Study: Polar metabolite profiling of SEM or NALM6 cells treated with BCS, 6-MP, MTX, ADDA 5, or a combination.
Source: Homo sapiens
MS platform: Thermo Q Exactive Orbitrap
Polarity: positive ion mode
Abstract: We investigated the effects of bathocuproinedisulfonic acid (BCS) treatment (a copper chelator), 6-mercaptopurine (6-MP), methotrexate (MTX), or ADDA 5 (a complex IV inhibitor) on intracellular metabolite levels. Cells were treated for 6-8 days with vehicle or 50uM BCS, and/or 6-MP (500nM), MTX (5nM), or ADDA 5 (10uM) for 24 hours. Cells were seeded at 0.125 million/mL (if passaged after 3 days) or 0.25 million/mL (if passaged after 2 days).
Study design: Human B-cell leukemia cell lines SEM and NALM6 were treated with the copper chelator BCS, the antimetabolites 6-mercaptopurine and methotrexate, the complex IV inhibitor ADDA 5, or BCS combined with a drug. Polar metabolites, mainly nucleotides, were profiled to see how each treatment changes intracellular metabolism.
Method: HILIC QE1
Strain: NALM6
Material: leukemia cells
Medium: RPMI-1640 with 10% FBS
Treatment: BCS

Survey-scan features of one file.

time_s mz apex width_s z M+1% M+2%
123 524.370 6.3e6 14 1 29 -
123 380.163 5.8e6 10 1 21 -
123 459.067 5.2e6 10 1 23 9
123 522.354 3.7e6 11 1 30 -
123 289.248 3.2e6 8 - - -
123 544.339 3.1e6 11 1 31 -
123 302.243 2.8e6 8 - - -
123 198.185 2.8e6 11 - - -
123 357.087 2.5e6 10 - - -
123 180.174 2.4e6 8 - - -
123 266.172 2.3e6 8 - - -
123 318.053 1.5e6 8 - - -
123 330.053 1.2e6 14 - - -
123 208.169 1.1e6 10 - - -
123 114.037 1.1e6 10 - - -
123 163.148 1.1e6 10 - - -
123 250.062 1.1e6 10 - - -
123 269.138 9.9e5 10 - - -
125 496.339 5.3e6 14 1 31 -
125 380.036 4.6e6 10 1 17 -
125 403.124 3.8e6 10 1 19 -
125 309.226 3.6e6 10 1 14 -
125 163.075 2.2e6 13 - - -
125 309.126 1.6e6 10 - - -
125 209.153 1.1e6 13 - - -
125 320.069 1.0e6 11 - - -
125 494.323 1.0e6 13 - - -
125 420.331 9.6e5 42 - - -
127 228.195 7.1e6 16 1 15 -
127 212.164 5.9e6 8 1 13 -
127 230.174 2.4e6 8 - - -
127 295.211 1.6e6 10 - - -
127 431.101 1.5e6 11 - - -
127 214.180 1.3e6 16 - - -
127 192.138 1.0e6 10 - - -
127 242.174 9.7e5 14 - - -
128 348.064 3.9e7 11 1 15 4
128 251.185 7.8e6 8 1 12 -
128 296.131 3.6e6 102 1 17 -
128 368.036 2.0e6 10 - - -
128 476.306 1.5e6 10 - - -
128 584.107 1.5e6 8 - - -
128 520.332 1.2e6 8 - - -
128 236.047 1.2e6 6 - - -
128 217.106 1.0e6 6 - - -
128 225.196 9.8e5 16 - - -
130 237.169 2.6e6 6 - - -
130 432.279 2.3e6 8 - - -
130 216.195 1.6e6 10 - - -
130 445.051 1.5e6 10 - - -
130 529.047 1.4e6 10 - - -
130 343.295 9.6e5 10 - - -
131 432.085 1.2e7 6 1 20 -
131 460.080 7.6e6 8 1 24 -
131 388.253 4.2e6 6 - - -
131 447.096 3.5e6 10 1 26 -
131 222.031 2.9e6 8 - - -
131 198.148 2.4e6 6 - - -
131 338.097 1.9e6 32 1 16 -
131 405.140 1.9e6 13 1 36 -
131 528.179 1.8e6 6 - - -
131 336.082 1.8e6 6 - - -
133 336.064 2.3e7 10 1 14 4
133 521.083 1.6e7 18 1 31 7
133 398.047 8.3e6 10 1 19 -
133 300.201 5.0e6 6 1 11 24
133 344.227 5.0e6 6 1 18 -
133 283.174 4.1e6 6 - - -
133 350.080 3.1e6 8 - - -
133 431.036 2.3e6 14 - - -
133 239.049 1.9e6 10 - - -
133 193.143 1.8e6 8 - - -
133 453.343 1.6e6 8 - - -
133 419.120 1.1e6 6 - - -
133 420.028 1.1e6 6 - - -
133 327.201 1.1e6 6 - - -
133 364.059 9.6e5 11 - - -
134 239.066 4.7e8 14 1 11 1
134 195.076 3.8e7 13 1 10 -
134 133.076 6.5e6 14 - - -
134 177.065 6.1e6 14 - - -
134 240.063 3.6e6 13 - - -
134 248.102 2.1e6 14 - - -
134 283.029 2.1e6 18 1 12 -
134 341.097 1.3e6 24 - - -
134 136.063 1.2e6 10 - - -
134 147.055 1.2e6 13 - - -
134 287.232 1.1e6 10 - - -
134 376.005 1.0e6 13 - - -
134 435.150 1.0e6 25 - - -
134 150.078 9.2e5 14 - - -
136 241.081 2.1e6 18 - - -
136 211.045 1.3e6 18 - - -
136 249.134 1.2e6 10 - - -
136 171.112 1.0e6 68 - - -
138 239.148 7.3e6 13 1 12 -
138 212.095 2.5e6 30 - - -
138 323.087 2.3e6 22 - - -
138 256.175 1.6e6 11 - - -
138 239.082 1.1e6 6 - - -
139 325.102 9.9e6 13 1 18 -
139 279.097 3.1e6 27 1 26 -
139 347.084 1.7e6 13 - - -
139 261.086 9.8e5 16 - - -
142 238.082 7.0e6 13 - - -
142 124.063 2.4e6 13 - - -
142 151.086 2.3e6 16 - - -
142 196.096 1.5e6 13 - - -
142 239.078 1.5e6 6 - - -
144 366.075 4.8e7 22 1 15 4
144 192.159 1.2e7 14 1 9 -
144 250.118 7.1e6 18 1 15 -
144 388.056 4.8e6 22 1 18 -
144 404.030 9.5e5 19 - - -
146 195.122 1.1e7 14 1 9 -
146 294.053 6.3e6 19 1 15 5
146 295.092 1.1e6 24 - - -
147 167.081 2.4e8 6 - - -
147 137.071 1.6e7 14 1 8 -
150 355.113 9.3e6 16 1 18 -
150 377.095 3.4e6 16 1 22 -
150 167.073 2.5e6 13 - - -
150 139.086 1.4e6 13 - - -
150 167.087 1.0e6 16 - - -
152 121.076 2.0e7 11 1 8 -
152 74.096 5.0e6 11 - - -
152 341.141 4.9e6 8 1 16 -
152 212.055 3.8e6 22 1 10 -
152 114.091 3.8e6 13 - - -
152 190.097 3.0e6 13 1 12 -
152 221.091 1.5e6 13 - - -
152 210.069 1.3e6 13 - - -
152 167.091 1.3e6 11 - - -
152 340.144 1.1e6 8 - - -
154 167.081 5.3e8 10 1 9 -
154 149.071 5.5e7 13 1 8 -
154 136.063 6.1e6 13 1 11 -
154 168.078 3.9e6 13 1 6 -
154 340.113 3.4e6 45 - - -
154 547.058 3.1e6 32 1 22 12
154 120.068 2.9e6 13 1 9 -
154 417.020 2.4e6 21 1 26 13
154 193.077 9.9e5 10 - - -
154 267.097 9.4e5 16 - - -
154 271.054 9.1e5 13 - - -
155 227.066 5.1e6 19 1 8 -
155 167.074 2.9e6 11 - - -
157 169.097 1.0e7 18 1 9 -
157 74.096 4.6e6 43 - - -
157 524.096 1.3e6 25 - - -
158 251.102 5.3e6 16 1 16 -
158 151.096 4.5e6 13 1 10 -
158 125.071 3.0e6 14 - - -
158 355.004 2.6e6 21 - - -
158 396.085 2.4e6 24 - - -
158 266.113 2.1e6 21 - - -
158 138.091 1.1e6 13 - - -
158 168.122 1.0e6 11 - - -
160 197.092 6.9e6 24 1 11 -
160 298.096 4.9e6 16 1 11 -
160 189.113 1.1e6 13 - - -
162 229.070 1.1e6 13 - - -
165 155.081 2.9e7 6 - - -
165 124.063 3.5e6 16 1 7 -
165 183.076 2.9e6 19 1 9 -
165 225.086 1.6e6 18 1 9 -
165 283.092 1.1e6 18 - - -
166 95.060 2.8e6 11 - - -
166 268.128 1.4e6 19 1 16 -
168 256.092 2.0e6 14 - - -
170 79.021 1.5e7 5 - - -
170 111.055 2.7e6 11 - - -
170 445.108 1.1e6 35 - - -
171 155.081 4.4e7 10 1 8 -
171 211.071 1.4e6 14 - - -
173 186.076 3.4e6 19 1 8 -
173 243.097 2.0e6 17 1 13 -
173 297.107 1.4e6 25 1 23 -
173 227.102 1.2e6 32 - - -
174 325.102 2.9e6 14 1 22 -
174 470.031 2.4e6 40 1 21 -
174 474.009 1.2e6 21 - - -
176 232.081 2.5e6 16 1 9 -
176 878.876 2.0e6 16 1 36 39
177 79.021 8.2e7 11 1 2 5
177 123.055 8.1e6 10 1 5 -
177 466.907 6.2e6 21 1 17 18
177 335.105 5.8e6 30 1 17 -
177 279.058 5.7e6 16 1 12 -
177 214.070 2.0e6 41 1 12 -
177 482.905 1.6e6 21 1 19 20
177 240.080 1.4e6 16 - - -
177 234.133 1.1e6 24 - - -
177 271.092 1.0e6 27 - - -
179 450.932 1.5e7 22 1 16 12
179 313.102 1.0e7 14 1 15 -
179 477.949 9.8e6 32 1 20 19
179 168.065 2.1e6 16 - - -
179 382.069 1.9e6 25 1 15 -
179 353.116 1.6e6 32 - - -
179 141.065 1.4e6 17 - - -
179 102.055 1.1e6 13 - - -
181 83.060 4.7e6 10 1 5 -
181 373.123 1.3e6 21 - - -
182 269.112 1.1e6 22 1 27 -
184 873.921 2.9e6 21 1 38 39
184 232.154 1.5e6 14 - - -
184 846.904 1.3e6 19 1 39 34
184 165.065 1.2e6 22 - - -
185 257.076 1.3e8 43 1 11 1
185 447.972 1.7e7 49 1 19 4
185 213.086 7.6e6 44 1 10 -
185 195.076 4.4e6 25 - - -
185 410.940 3.0e6 44 1 17 -
185 177.065 1.2e6 19 - - -
185 445.945 1.0e6 43 - - -
187 139.086 1.9e6 14 - - -
187 151.086 1.1e6 46 - - -
189 185.083 2.6e6 16 - - -
190 185.092 3.4e8 14 1 9 -
190 167.081 4.2e7 14 1 9 1
190 121.076 3.6e6 16 1 8 -
190 120.068 2.6e6 14 1 9 -
192 149.071 2.1e7 16 1 8 -
192 220.117 2.9e6 59 1 11 -
192 186.089 2.3e6 14 1 7 -
192 185.100 2.0e6 9 - - -
192 136.087 9.5e5 27 - - -
192 841.949 9.3e5 46 - - -
193 445.977 1.4e8 49 1 16 -
193 438.059 5.3e6 46 1 19 -
193 126.055 9.4e5 19 - - -
193 185.081 9.4e5 13 - - -
195 814.932 4.6e6 59 - - -
196 418.960 4.2e6 63 - - -
196 142.049 2.3e6 14 - - -
196 196.060 1.3e6 43 1 19 -
196 257.071 1.2e6 24 - - -
196 816.930 1.1e6 59 1 39 -
198 166.097 1.3e7 29 1 9 -
198 170.081 6.8e6 13 1 9 -
198 359.108 3.2e6 16 1 14 -
198 260.112 1.7e6 21 - - -
198 332.330 1.2e6 36 - - -
200 152.070 1.0e6 16 - - -
201 113.071 1.0e8 14 1 5 -
201 95.060 6.6e6 14 1 5 -
203 171.076 2.4e6 22 - - -
204 127.086 2.1e6 17 - - -
204 815.935 1.8e6 59 - - -
206 343.113 1.6e7 25 1 16 -
206 174.076 3.1e6 32 1 7 -
208 215.102 2.1e7 29 1 10 1
212 301.102 2.0e6 21 1 15 -
214 180.086 3.1e6 22 1 7 -
214 120.080 2.1e6 6 - - -
215 232.081 2.1e7 14 1 10 -
215 172.060 4.8e6 16 1 8 -
215 304.299 3.6e6 29 1 24 -
215 214.070 2.2e6 16 1 10 -
215 434.934 1.0e6 62 - - -
220 253.104 2.6e6 71 - - -
220 157.097 1.4e6 19 - - -
220 241.154 9.8e5 22 1 14 -
220 138.055 9.7e5 21 - - -
222 104.070 2.0e6 22 - - -
222 125.071 1.4e6 60 - - -
223 143.081 1.8e7 17 1 7 -
228 136.061 3.6e7 14 1 5 -
228 167.089 2.0e6 21 - - -
228 126.101 1.2e6 22 - - -
230 186.076 2.2e6 16 1 9 -
230 378.968 1.5e6 48 1 16 -
230 245.112 1.2e6 32 1 14 -
231 414.005 8.2e7 46 1 16 8
231 809.977 1.1e7 40 1 35 22
231 337.030 2.0e6 44 - - -
233 176.113 2.1e7 24 - - -
233 166.086 1.8e7 25 - - -
233 120.080 1.4e7 27 1 8 -
233 180.065 1.1e7 17 1 10 -
233 129.104 8.9e6 22 - - -
233 117.085 7.4e6 13 1 4 -
233 204.086 3.2e6 17 1 7 -
233 172.106 2.1e6 22 - - -
233 175.110 1.7e6 22 - - -
234 289.055 5.8e6 21 1 12 3
234 198.076 1.7e6 16 1 10 -
234 114.066 9.7e5 22 - - -
238 241.027 4.1e6 8 - - -
238 284.069 9.3e5 6 - - -
239 192.086 1.5e6 17 - - -
239 230.113 1.1e6 21 - - -
241 124.087 5.2e8 5 1 0 -
241 125.090 3.3e7 5 1 3 -
241 99.079 5.9e6 6 - - -
241 125.084 5.8e6 8 - - -
241 100.063 4.9e6 6 - - -
241 81.045 2.9e6 6 - - -
241 123.079 2.9e6 14 - - -
241 85.039 2.8e6 6 - - -
241 140.081 2.1e6 6 - - -
241 156.065 1.8e6 32 - - -
241 99.074 1.6e6 6 - - -
241 163.097 1.3e6 10 - - -
241 139.074 1.2e6 6 - - -
241 82.052 9.3e5 18 - - -
242 129.104 6.2e6 6 - - -
242 136.061 4.5e6 5 - - -
242 124.082 1.8e6 8 - - -
242 111.066 1.2e6 29 - - -
244 201.086 7.7e6 27 1 9 -
244 157.060 1.9e6 49 - - -
244 278.086 1.3e6 13 1 10 -
244 184.060 1.2e6 18 1 12 -
246 124.092 2.2e6 14 - - -
249 255.043 5.6e6 11 1 10 -
249 79.021 1.7e6 25 - - -
249 241.064 1.6e6 8 - - -
249 153.077 1.6e6 33 - - -
250 125.084 2.9e6 11 - - -
254 173.092 4.9e6 6 - - -
254 241.027 4.3e6 13 1 10 5
254 148.060 4.0e6 27 1 6 -
254 183.076 1.2e6 22 1 10 -
255 132.102 1.2e7 10 - - -
255 139.119 4.7e6 10 - - -
255 120.065 1.4e6 24 - - -
258 168.065 4.0e6 16 1 8 -
258 138.055 1.3e6 16 1 7 -
260 186.076 1.3e7 14 1 9 1
262 132.102 1.8e7 14 - - -
262 395.971 3.7e6 6 1 15 9
265 139.119 6.4e6 11 - - -
266 173.092 1.0e7 13 1 8 -
268 156.011 1.6e6 6 - - -
271 129.066 1.2e6 14 - - -
276 111.055 2.1e6 21 - - -
276 123.079 1.9e6 11 - - -
282 98.071 1.7e7 24 - - -
282 438.059 1.6e7 8 1 19 2
282 415.098 5.7e6 11 1 18 3
284 83.060 1.9e6 45 1 7 -
284 111.066 1.0e6 53 - - -
284 287.087 1.0e6 13 1 13 -
285 132.102 2.3e7 22 1 7 -
285 395.971 4.8e6 6 1 16 -
285 92.110 2.2e6 27 - - -
285 168.011 2.0e6 14 - - -
285 125.084 1.8e6 24 - - -
285 395.994 1.5e6 16 - - -
285 179.092 1.3e6 16 1 10 -
285 156.011 9.9e5 14 - - -
289 139.119 9.3e6 24 - - -
289 86.096 7.5e6 21 - - -
289 104.070 1.4e6 16 - - -
290 118.086 8.1e6 18 1 5 -
290 231.097 2.4e6 29 1 11 -
290 192.086 1.1e6 22 1 10 -
290 263.076 1.0e6 21 1 12 -
292 99.079 1.6e6 16 1 6 -
292 88.076 1.2e6 16 - - -
293 158.044 2.2e6 18 1 8 -
295 127.061 5.8e6 11 1 4 -
297 124.082 1.6e6 14 - - -
298 250.092 2.2e6 35 1 10 -
298 125.084 2.2e6 10 - - -
298 214.071 1.5e6 30 1 10 -
298 124.082 1.2e6 26 - - -
300 156.072 8.0e6 18 - - -
300 150.058 6.9e6 18 1 6 4
300 205.097 1.8e6 21 1 12 -
301 196.060 4.6e6 22 1 9 -
301 188.070 3.1e6 19 1 13 -
301 133.031 1.3e6 19 1 7 -
301 199.107 1.3e6 19 - - -
303 138.048 3.0e6 18 - - -
308 203.102 5.3e6 27 1 9 -
308 125.084 1.8e6 14 - - -
309 216.086 1.4e7 21 1 9 1
309 198.076 1.0e6 27 1 13 -
309 138.055 9.5e5 26 1 8 -
313 83.060 1.5e6 50 - - -
321 125.084 2.1e6 14 - - -
322 102.055 8.6e6 35 - - -
322 120.065 6.0e6 22 - - -
324 159.076 2.3e6 19 1 6 -
325 125.090 1.2e7 13 - - -
325 141.065 3.9e6 18 1 7 -
325 100.063 2.0e6 14 - - -
333 233.076 1.6e6 16 - - -
338 152.056 2.0e6 16 1 5 -
340 182.190 1.1e6 37 1 13 -
345 118.086 4.0e6 16 1 6 -
345 124.099 1.3e6 8 - - -
348 178.122 1.5e6 42 1 12 -
351 124.082 1.0e6 21 - - -
353 117.074 1.9e6 8 - - -
353 125.084 1.9e6 21 - - -
361 158.154 4.3e6 56 1 10 -
